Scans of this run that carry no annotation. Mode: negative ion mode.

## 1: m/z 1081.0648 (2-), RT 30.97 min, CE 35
mz,intensity
1020.2974,49
1029.2753,225
1032.3699,149
1041.3278,999
1050.3816,61
1063.3026,63
1989.0302,59
1990.0853,49

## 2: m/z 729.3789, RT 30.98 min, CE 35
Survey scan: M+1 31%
mz,intensity
336.2164,31
354.2660,164
355.2952,42
372.2830,42
451.2674,82
469.3023,351
470.3252,67
600.3948,39
694.4234,30
711.4416,999
712.4406,383

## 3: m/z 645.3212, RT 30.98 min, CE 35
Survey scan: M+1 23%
mz,intensity
571.4492,45
601.4073,999
615.4416,31
626.4562,113
627.3704,56

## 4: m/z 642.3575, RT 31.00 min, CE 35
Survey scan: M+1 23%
mz,intensity
399.4191,53
468.4084,51
479.4316,67
486.4335,56
496.3973,177
513.3737,39
582.3958,71
600.4653,98
607.4973,34
624.4391,999
625.4935,80

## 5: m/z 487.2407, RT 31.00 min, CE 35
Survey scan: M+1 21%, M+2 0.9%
mz,intensity
340.2564,323
358.2576,578
469.2830,999

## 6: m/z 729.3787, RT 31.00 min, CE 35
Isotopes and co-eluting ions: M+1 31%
mz,intensity
354.3074,189
355.2864,52
451.2864,87
469.3665,337
470.3386,89
711.4119,999
712.4635,389

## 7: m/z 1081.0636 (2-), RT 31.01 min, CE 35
mz,intensity
1029.0225,131
1029.7715,83
1032.4053,124
1041.3497,999
1050.3595,58
1063.5691,65
1988.9709,63
1990.0370,51

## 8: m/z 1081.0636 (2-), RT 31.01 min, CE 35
mz,intensity
983.6230,39
1020.0690,46
1029.1023,205
1032.1947,173
1041.1228,999
1041.7762,59
1050.1066,81
1063.1609,71
1988.9896,114

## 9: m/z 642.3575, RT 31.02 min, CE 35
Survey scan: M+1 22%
mz,intensity
399.3729,47
468.3630,47
479.3556,55
486.4595,60
496.4670,181
513.4369,39
582.4720,61
600.4610,95
624.4358,999
625.5014,68

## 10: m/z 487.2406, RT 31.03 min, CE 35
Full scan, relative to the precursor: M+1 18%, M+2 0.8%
mz,intensity
340.2767,305
358.2568,547
469.2979,999

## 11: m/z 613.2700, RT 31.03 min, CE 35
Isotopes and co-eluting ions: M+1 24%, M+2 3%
mz,intensity
197.0486,49
198.0312,34
207.2578,45
225.1671,150
237.1191,79
238.1267,168
240.9718,47
242.0759,39
245.1733,577
255.2048,117
256.2138,167
259.1320,236
356.2578,999
362.3439,55
374.1960,131
384.7358,40
406.2473,73
422.3521,84
448.3069,34
450.2969,103
454.3963,107
466.4566,97
483.3589,46
484.3552,152
498.1568,213
541.2684,40
547.3568,116
563.6407,37
568.9723,54
572.3263,165
581.8216,52
595.2524,227
603.6088,54

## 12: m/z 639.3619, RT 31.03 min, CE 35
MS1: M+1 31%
mz,intensity
188.1110,109
222.1792,35
232.0652,197
233.1354,80
238.1341,52
240.1295,168
257.2488,90
261.1548,999
266.2168,66
337.3208,43
354.3346,42
359.3091,222
377.1720,65
394.4081,142
395.3650,52
398.2618,131
511.3611,49
595.4335,170
603.6044,30
621.4918,73

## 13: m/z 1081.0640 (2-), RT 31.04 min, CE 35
mz,intensity
1020.1947,41
1029.0278,187
1032.1208,140
1032.7806,32
1041.1191,999
1050.1510,84
1063.0950,64
1989.0159,96

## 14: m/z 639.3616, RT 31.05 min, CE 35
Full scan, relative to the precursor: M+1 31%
mz,intensity
188.1340,114
222.0410,41
232.0842,162
233.2090,97
240.0692,149
257.2404,63
261.2150,999
266.1320,55
354.2041,38
359.3367,196
377.2980,121
394.2913,112
395.3719,31
398.3616,156
480.3425,33
498.4606,30
511.4643,35
515.5889,31
595.5048,161
621.5468,74

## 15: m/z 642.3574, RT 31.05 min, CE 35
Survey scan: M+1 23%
mz,intensity
399.4333,44
468.2837,54
479.4128,65
486.4127,51
496.3608,184
513.5181,43
582.5204,70
600.5135,89
624.4274,999
625.3771,91

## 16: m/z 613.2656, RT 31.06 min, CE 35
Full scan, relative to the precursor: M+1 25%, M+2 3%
mz,intensity
197.0993,59
198.0539,51
212.0865,44
215.0809,56
225.1176,249
237.1537,86
238.2264,197
241.1279,62
245.1087,580
255.1929,170
256.2344,200
259.0737,176
356.2725,999
362.4037,34
374.2633,155
385.3226,115
422.2630,103
450.2906,145
454.3770,193
466.4687,207
483.7913,48
484.4592,235
498.1629,153
547.4415,146
568.8953,50
569.4954,71
572.3223,219
582.0756,37
595.3051,244
603.2558,71
604.4468,51

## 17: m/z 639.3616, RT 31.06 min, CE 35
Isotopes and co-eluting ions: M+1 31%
mz,intensity
188.1469,99
222.1672,31
232.0674,175
233.0885,110
240.1613,155
257.2755,73
261.1569,999
262.2276,141
266.0533,55
337.2233,32
354.2584,36
359.2978,177
377.3634,84
394.2720,93
395.2820,77
398.3049,145
399.3638,34
474.4255,30
511.3227,31
595.4141,143
596.4911,50
621.4511,62

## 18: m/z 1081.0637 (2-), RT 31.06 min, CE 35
mz,intensity
1020.8422,51
1029.4084,196
1030.2322,56
1032.4583,147
1033.2744,56
1041.0999,261
1041.8181,999
1050.3748,77
1063.4187,81
1064.1403,40
1988.9738,38
1990.0389,83
1999.2424,67

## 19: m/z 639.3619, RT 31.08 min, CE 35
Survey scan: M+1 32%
mz,intensity
188.1407,105
217.1936,36
232.0761,167
233.0732,65
240.3012,123
261.1356,999
266.1692,45
337.2726,52
354.3486,36
359.3096,201
377.3197,73
394.3104,100
395.3327,44
398.2740,94
480.3432,36
511.3364,32
595.4222,150
603.4959,31
621.4797,56

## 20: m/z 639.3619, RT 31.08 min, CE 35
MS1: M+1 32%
mz,intensity
188.1168,118
222.1540,36
232.0552,175
233.0934,102
240.1906,175
257.2555,62
261.1386,999
262.2260,136
266.1359,51
337.2635,53
354.2801,44
359.2668,195
360.2975,57
377.2322,96
394.3382,74
395.3295,84
398.2888,116
511.4946,47
595.4393,112
596.5046,55
621.4508,64

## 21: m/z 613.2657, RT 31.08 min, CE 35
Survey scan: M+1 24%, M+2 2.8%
mz,intensity
197.0959,42
225.0709,204
237.1555,53
238.2422,165
241.0099,79
245.1358,537
255.2174,88
256.1531,93
259.1841,118
356.2468,999
374.1782,93
385.3251,78
406.2078,56
420.3688,47
422.4331,61
450.3419,92
454.3762,119
466.3270,95
484.4036,228
498.3860,148
547.3054,117
568.1923,52
569.1624,36
572.4162,58
595.3200,274
603.3995,64

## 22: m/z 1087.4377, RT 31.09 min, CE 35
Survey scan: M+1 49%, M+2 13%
mz,intensity
644.4670,45
662.5104,69
669.4551,103
687.5061,56
701.4353,102
713.3724,505
731.4810,198
842.3865,40
860.3984,683
971.4644,68
989.4448,999

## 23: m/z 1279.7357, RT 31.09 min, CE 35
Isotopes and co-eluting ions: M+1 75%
mz,intensity
412.0939,206
639.6032,272
789.7983,371
821.3046,370
903.2937,999
965.5651,143
984.3503,370
1007.3243,180
1009.6732,295
1052.6204,213
1053.6533,441
1054.5543,375
1076.5624,96
1084.3823,157
1088.5862,863
1094.7046,175
1099.2144,98
1101.5314,354
1119.7745,727
1120.6318,629
1181.8005,68
1205.2974,127
1217.4885,497
1230.2949,165
1235.6062,98
1244.2476,502
1249.7087,645
1261.6681,991
1262.9000,559

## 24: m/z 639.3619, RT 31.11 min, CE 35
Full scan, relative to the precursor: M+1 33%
mz,intensity
188.1883,97
222.1839,36
232.1317,185
233.1260,93
240.2128,155
257.2202,82
261.1514,999
262.2065,142
266.0956,53
337.2102,47
354.2895,38
359.2732,233
360.2798,41
377.2988,76
378.3113,30
394.3102,83
395.3325,67
398.3647,138
511.4002,37
595.4113,105
596.5496,66
621.4445,65

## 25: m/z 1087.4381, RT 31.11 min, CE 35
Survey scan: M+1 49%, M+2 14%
mz,intensity
644.3797,53
662.4016,67
669.5455,100
687.4572,38
701.4873,123
713.3829,482
731.4113,181
749.4409,38
842.3374,33
860.3512,649
971.5099,79
989.4702,999

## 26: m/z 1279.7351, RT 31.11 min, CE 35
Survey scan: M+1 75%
mz,intensity
525.3085,131
611.0974,123
639.7211,52
653.1606,86
756.7168,445
790.6663,212
821.3602,140
822.2393,75
860.4625,457
981.4479,188
1008.3685,350
1010.7329,427
1053.1102,137
1054.6870,354
1100.3873,72
1118.2661,66
1119.5175,221
1120.5956,999
1136.7032,441
1181.3533,222
1214.7434,216
1221.2188,304
1232.7915,52
1247.9613,109
1248.5889,52
1249.7185,75
1260.8721,48
1261.5992,169

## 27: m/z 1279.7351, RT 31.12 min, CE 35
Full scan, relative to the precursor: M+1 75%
mz,intensity
639.4670,999

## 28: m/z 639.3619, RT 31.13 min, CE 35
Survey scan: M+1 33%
mz,intensity
188.0732,112
189.0914,80
222.1116,40
232.1259,142
233.1301,207
234.2127,69
240.3034,203
241.2588,105
258.2928,48
261.1446,999
262.1705,764
263.1677,127
266.1674,70
267.1313,52
337.3105,35
338.3655,51
354.2840,37
355.2700,58
359.2725,128
360.2669,197
361.4034,59
377.2763,92
378.2549,94
394.3760,86
395.3591,187
396.4688,61
398.2709,72
399.2878,152
481.3623,31
499.5398,46
512.3669,44
596.4748,246
597.5842,70
604.4202,39
622.3423,100
623.3901,34

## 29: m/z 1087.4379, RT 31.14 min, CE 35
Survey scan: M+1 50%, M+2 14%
mz,intensity
644.3937,40
662.5297,71
669.4150,98
687.5690,33
701.5236,93
713.3776,486
731.3961,174
749.5598,33
842.4504,30
860.3638,643
971.4694,60
989.4471,999

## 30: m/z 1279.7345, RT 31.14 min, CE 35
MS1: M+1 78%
mz,intensity
635.9330,225
639.5669,884
732.4719,184
750.3528,176
755.6379,287
787.4503,87
788.6997,295
812.4897,327
820.6826,295
1009.6525,289
1052.3740,90
1054.7571,248
1068.4937,229
1086.7257,283
1087.7610,250
1117.7740,70
1120.4347,999
1121.1057,84
1137.5548,267
1163.6017,111
1181.5393,624
1199.3473,87
1221.7683,99
1234.8462,114
1240.2043,355
1260.7578,533
1261.7588,759

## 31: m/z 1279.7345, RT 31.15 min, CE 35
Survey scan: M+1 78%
mz,intensity
639.4313,999

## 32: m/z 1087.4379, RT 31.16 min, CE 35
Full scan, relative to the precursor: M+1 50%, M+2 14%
mz,intensity
644.4223,47
662.4709,60
669.4999,69
687.5298,42
701.4636,99
713.4219,493
714.3904,145
731.4479,164
732.5553,43
860.3784,663
861.3694,206
971.4580,45
989.4783,999
990.4031,299

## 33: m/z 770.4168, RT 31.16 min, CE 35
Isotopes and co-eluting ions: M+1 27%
mz,intensity
238.1757,121
369.3255,672
382.2498,34
525.3101,46
543.3813,295
595.3580,32
622.3774,84
623.3906,125
627.5782,59
628.4327,44
639.4345,453
640.4453,62
671.3850,84
672.5157,64
711.4213,35
728.4415,360
735.4146,62
751.8412,48
752.6772,459
753.5707,999

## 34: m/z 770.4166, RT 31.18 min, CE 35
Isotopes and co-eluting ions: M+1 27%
mz,intensity
238.2081,122
369.2653,562
525.3884,39
526.2971,34
543.3878,258
622.4117,74
623.3855,83
627.3338,139
628.4833,47
639.4391,421
640.5561,80
671.4341,144
672.4392,58
728.5037,268
735.3132,44
736.5750,38
752.4084,330
753.4398,999

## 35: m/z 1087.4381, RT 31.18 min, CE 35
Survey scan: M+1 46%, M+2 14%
mz,intensity
644.4499,39
662.4905,69
663.5311,33
669.4587,81
670.5361,49
687.6111,42
688.5748,30
701.4600,99
702.5403,56
713.3895,517
714.4709,312
731.3859,194
732.4467,82
749.5262,35
860.3596,701
861.3856,408
971.4944,70
972.4824,52
989.4442,999
990.4497,726

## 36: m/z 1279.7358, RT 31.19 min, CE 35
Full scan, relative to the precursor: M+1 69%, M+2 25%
mz,intensity
639.4921,999
1236.5636,31

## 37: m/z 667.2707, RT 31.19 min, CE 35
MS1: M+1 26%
mz,intensity
256.1318,41
282.2074,43
330.3077,208
396.3843,49
410.3659,176
440.3063,838
569.4075,999
648.3008,36
649.4485,31

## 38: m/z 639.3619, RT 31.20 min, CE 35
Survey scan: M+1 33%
mz,intensity
188.1081,153
189.0935,69
222.2782,37
223.1924,33
232.1787,180
233.1041,218
234.0663,90
240.1794,209
241.2159,112
257.2091,84
258.2951,72
261.1588,999
262.1495,831
263.1306,95
266.1923,55
267.1405,52
338.3148,69
355.2703,49
359.2924,170
360.3206,209
377.3254,67
378.3015,94
394.2649,69
395.3159,132
396.3712,62
398.2610,95
399.2840,152
400.3469,38
499.4351,35
512.3415,39
596.4442,169
597.5977,66
604.5037,38
622.5021,81
623.4876,43

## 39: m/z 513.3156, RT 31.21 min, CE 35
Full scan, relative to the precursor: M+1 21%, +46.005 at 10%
mz,intensity
173.0849,57
268.2178,33
399.4735,93
435.3585,37
437.4393,52
453.3492,76
454.3579,88
471.3904,515
479.3254,434
495.7758,82
496.4802,999

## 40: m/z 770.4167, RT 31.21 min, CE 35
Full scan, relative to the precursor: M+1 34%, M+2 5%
mz,intensity
238.1109,106
369.2398,591
525.3407,33
526.4295,49
543.3502,257
595.5116,33
622.3745,47
623.3519,138
627.4105,103
628.3722,66
639.3529,407
640.4974,73
671.4797,140
672.4387,91
728.4109,332
735.4879,59
736.5983,42
752.4822,319
753.5439,999

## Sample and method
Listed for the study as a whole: food metagenome, blank sample
Instrument: LTQ-FT (Thermo Fisher Scientific)
This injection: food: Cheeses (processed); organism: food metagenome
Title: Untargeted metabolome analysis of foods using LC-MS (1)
